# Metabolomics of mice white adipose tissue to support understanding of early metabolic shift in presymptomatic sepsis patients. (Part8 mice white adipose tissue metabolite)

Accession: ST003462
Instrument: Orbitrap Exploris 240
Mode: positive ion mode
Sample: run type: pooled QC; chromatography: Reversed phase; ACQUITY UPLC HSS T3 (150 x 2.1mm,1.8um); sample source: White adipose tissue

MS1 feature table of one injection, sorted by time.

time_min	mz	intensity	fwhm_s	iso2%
2.47	161.092	1.0e5	4	-
2.49	192.159	1.1e5	5	-
2.51	114.091	2.7e5	82	-
2.62	84.044	3.9e5	13	-
2.65	86.096	2.5e5	6	-
2.70	260.197	1.6e5	5	-
2.73	229.155	2.0e5	6	-
2.79	79.956	1.2e5	87	-
2.80	124.039	1.9e5	5	-
2.82	146.092	3.4e5	4	-
2.84	462.825	1.3e5	100	21
2.84	133.050	9.6e4	5	-
2.84	187.058	9.3e4	5	-
2.85	150.076	7.6e4	5	-
2.92	192.159	1.8e5	5	-
3.03	247.129	1.9e5	5	-
3.07	189.123	3.2e5	5	-
3.09	204.087	2.2e5	5	-
3.09	186.076	1.1e5	5	-
3.15	212.113	7.9e4	5	-
3.20	118.086	8.8e5	11	-
3.24	89.964	8.0e5	58	-
3.24	306.159	9.1e4	5	-
3.25	112.050	2.0e5	3	-
3.29	80.049	5.5e5	66	-
3.32	139.050	3.8e5	5	-
3.32	487.178	2.9e5	4	-
3.32	266.075	1.2e5	5	-
3.33	118.086	8.5e5	3	-
3.40	118.086	8.5e5	4	-
3.44	281.899	9.2e4	111	-
3.48	484.828	1.2e5	90	-
3.53	263.889	2.8e5	112	-
3.53	152.057	1.7e5	5	-
3.53	175.108	7.6e4	5	-
3.54	264.873	3.6e5	112	-
3.55	107.070	2.8e5	5	-
3.55	89.060	1.8e5	7	-
3.62	145.134	7.1e4	244	-
3.65	282.883	1.2e5	112	-
